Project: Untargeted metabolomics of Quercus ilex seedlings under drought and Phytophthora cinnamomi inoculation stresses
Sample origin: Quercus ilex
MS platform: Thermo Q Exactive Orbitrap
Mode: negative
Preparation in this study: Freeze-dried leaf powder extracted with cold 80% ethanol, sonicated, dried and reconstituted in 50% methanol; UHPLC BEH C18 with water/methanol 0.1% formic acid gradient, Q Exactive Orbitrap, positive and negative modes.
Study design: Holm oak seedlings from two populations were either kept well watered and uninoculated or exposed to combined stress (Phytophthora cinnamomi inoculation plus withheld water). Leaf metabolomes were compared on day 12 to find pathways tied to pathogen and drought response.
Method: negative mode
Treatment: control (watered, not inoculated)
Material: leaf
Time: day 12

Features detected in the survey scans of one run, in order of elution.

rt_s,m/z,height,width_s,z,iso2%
79,295.103,5.0e6,21,1,2
79,637.058,1.0e6,4,2,-
79,113.989,5.9e6,10,-,-
79,112.982,1.8e6,8,-,-
79,773.092,1.0e6,6,2,-
80,100.934,2.8e6,4,-,-
80,745.181,1.9e6,3,1,8
80,282.084,1.3e6,4,1,-
81,783.068,7.7e6,4,1,11
81,391.031,5.3e6,4,2,-
81,346.078,9.3e5,4,1,-
81,78.959,4.8e6,7,-,-
82,112.982,1.7e6,8,-,-
83,421.135,3.6e6,4,1,5
83,182.046,3.4e6,5,1,-
83,473.107,1.2e6,5,-,-
83,685.183,1.2e6,4,1,11
83,535.062,8.4e5,4,2,-
84,329.088,1.2e6,4,1,-
85,78.959,4.9e6,2,-,-
85,609.125,2.0e6,5,-,-
86,343.067,5.7e6,4,1,3
86,100.934,2.5e6,1,-,-
86,186.077,3.9e6,5,1,-
86,441.044,1.4e6,4,1,-
86,169.050,9.3e5,7,-,-
88,78.959,5.0e6,4,-,-
88,96.960,2.8e6,26,-,-
88,201.040,8.3e6,6,1,-
88,100.934,2.6e6,5,-,-
88,147.066,1.1e6,11,1,-
89,205.035,2.0e6,11,1,-
91,881.193,1.4e6,8,1,19
93,465.020,1.6e6,4,2,-
93,933.064,3.1e6,4,1,16
93,477.019,2.0e6,4,2,-
93,515.016,2.0e6,4,2,-
93,526.007,1.4e6,4,2,-
94,538.489,1.0e6,4,2,-
94,633.073,9.4e5,4,1,-
95,265.093,6.4e6,5,1,-
95,363.069,1.2e6,4,-,-
96,347.098,4.9e6,5,1,3
96,100.934,2.6e6,10,-,-
96,399.069,8.7e5,5,1,-
96,297.119,2.9e6,6,1,-
96,645.188,1.3e6,4,1,-
98,78.959,5.5e6,10,-,-
99,254.947,9.2e5,9,1,66
100,309.119,2.1e6,9,1,-
100,147.066,1.1e6,7,-,-
101,783.068,7.9e6,4,1,11
101,536.070,6.6e6,5,2,-
101,391.031,4.5e6,4,2,-
102,881.045,1.4e6,4,1,-
102,123.045,1.3e6,5,-,-
105,113.989,6.1e6,2,-,-
105,647.204,9.1e5,4,1,-
105,411.024,5.7e6,4,1,3
105,325.107,1.5e6,4,1,-
106,401.109,1.1e6,4,1,-
106,78.959,5.3e6,4,-,-
107,118.904,3.5e6,4,-,-
107,116.907,3.3e6,5,-,-
107,160.897,1.2e6,5,-,-
107,120.901,1.1e6,5,-,-
107,162.894,1.2e6,5,-,-
107,123.045,1.6e6,2,1,-
108,865.198,6.9e6,8,1,15
108,205.035,1.7e6,10,1,-
108,167.035,2.9e6,9,1,-
108,963.175,1.0e6,8,1,-
109,234.098,8.9e5,11,1,-
109,100.933,2.4e6,2,-,-
110,903.126,8.7e5,4,1,-
111,100.933,2.4e6,2,-,-
112,113.989,6.4e6,4,-,-
112,96.960,2.5e6,6,-,-
112,532.049,1.4e6,7,2,-
113,297.119,2.7e6,13,1,-
113,147.066,1.2e6,7,-,-
113,173.082,1.2e6,11,-,-
114,331.067,3.9e6,5,1,3
115,587.044,1.0e6,5,2,-
115,576.053,3.4e6,5,2,-
115,78.959,5.1e6,2,-,-
115,538.056,1.6e6,5,2,-
115,526.056,8.6e5,5,-,-
116,343.067,2.6e6,6,1,-
116,441.044,8.8e5,5,1,-
116,381.130,1.5e6,6,1,-
116,100.934,2.5e6,4,-,-
118,78.959,5.8e6,3,-,-
120,117.056,6.2e6,8,-,-
121,78.959,5.4e6,1,-,-
121,100.934,2.4e6,1,-,-
121,117.929,1.7e6,93,-,-
122,563.161,1.4e6,4,1,-
122,779.246,1.1e6,5,-,-
122,96.960,2.6e6,4,-,-
123,112.982,2.1e6,11,-,-
124,100.934,2.6e6,1,-,-
124,355.067,9.1e5,13,-,-
125,78.959,5.3e6,3,-,-
126,112.982,2.0e6,9,-,-
127,78.959,5.6e6,1,-,-
127,113.989,6.2e6,2,-,-
128,100.933,2.7e6,2,-,-
128,89.025,1.2e6,2,-,-
129,691.107,2.5e6,24,1,10
130,78.959,5.4e6,5,-,-
130,100.934,2.8e6,6,-,-
133,112.981,1.7e6,5,-,-
135,117.929,1.7e6,11,-,-
135,101.024,8.8e5,13,-,-
135,78.959,5.4e6,3,-,-
136,113.989,6.0e6,2,-,-
138,419.059,8.1e6,10,1,-
138,373.054,2.1e6,9,1,-
138,112.982,1.8e6,11,-,-
138,611.140,9.4e5,6,1,-
139,303.051,4.9e6,10,1,9
139,423.002,1.3e6,10,1,7
139,449.989,8.5e5,7,-,-
139,341.043,3.4e6,25,-,-
139,343.040,1.0e6,25,-,-
139,368.062,8.5e5,17,-,-
140,100.933,3.0e6,2,-,-
140,96.960,2.7e6,6,-,-
140,473.107,1.7e6,10,1,-
140,421.135,5.3e6,11,1,4
141,125.024,2.3e6,9,-,-
142,100.934,2.5e6,2,-,-
142,89.025,1.0e6,4,1,-
142,112.981,2.0e6,8,-,-
143,401.109,1.0e6,10,-,-
144,78.959,5.7e6,2,-,-
146,101.024,9.6e5,20,-,-
147,131.035,1.4e6,13,-,-
148,78.959,6.0e6,3,-,-
148,134.895,1.2e6,68,-,-
148,247.858,9.1e5,54,-,-
150,113.989,5.9e6,2,-,-
150,78.959,5.8e6,2,-,-
151,100.933,2.5e6,2,-,-
154,194.946,9.0e6,102,-,-
154,176.936,3.9e6,102,-,-
154,198.936,2.8e6,115,-,-
154,204.902,1.3e6,97,-,-
154,314.905,1.3e6,62,-,-
154,113.989,6.3e6,7,-,-
154,100.934,2.6e6,4,-,-
157,78.959,5.5e6,3,-,-
158,173.082,1.3e6,23,-,-
160,295.103,3.4e6,16,-,-
161,113.989,6.2e6,3,-,-
161,78.959,6.1e6,2,-,-
161,100.933,2.7e6,3,-,-
161,142.975,1.9e6,117,-,-
162,125.024,2.6e6,67,-,-
163,113.989,6.2e6,3,-,-
163,78.959,5.4e6,3,-,-
164,96.960,2.2e6,2,-,-
167,100.934,2.5e6,4,-,-
167,113.989,6.4e6,3,-,-
167,78.959,5.5e6,5,-,-
167,291.874,1.1e6,62,-,-
168,241.892,4.9e6,101,1,-
168,100.933,2.4e6,1,-,-
168,239.903,9.4e5,103,-,-
168,164.957,8.4e6,109,-,-
168,216.928,4.4e6,101,-,-
168,232.944,1.1e6,105,-,-
168,285.908,1.0e6,75,-,-
169,154.928,8.5e5,45,-,-
169,207.931,5.3e6,108,-,-
169,309.879,1.0e6,65,-,-
170,279.108,9.4e5,9,1,-
171,235.926,7.4e6,107,-,-
171,117.929,1.9e6,59,1,-
171,145.931,1.6e6,108,-,-
173,100.934,2.6e6,5,-,-
174,113.989,6.6e6,1,-,-
175,100.934,3.0e6,2,-,-
175,413.049,1.9e6,6,1,5
176,212.911,1.1e6,66,-,-
176,100.934,3.0e6,1,-,-
177,96.960,1.5e6,3,-,-
177,248.960,9.3e5,46,-,-
178,100.934,2.9e6,2,-,-
178,585.058,1.1e6,3,2,-
178,331.067,9.8e5,4,-,-
179,96.960,1.5e6,2,-,-
180,423.034,1.7e6,3,1,-
181,439.049,1.2e6,4,1,-
181,197.045,1.0e6,3,1,-
182,117.056,1.1e6,6,-,-
183,78.959,3.7e6,1,-,-
184,113.989,6.8e6,2,-,-
184,78.959,3.8e6,18,-,-
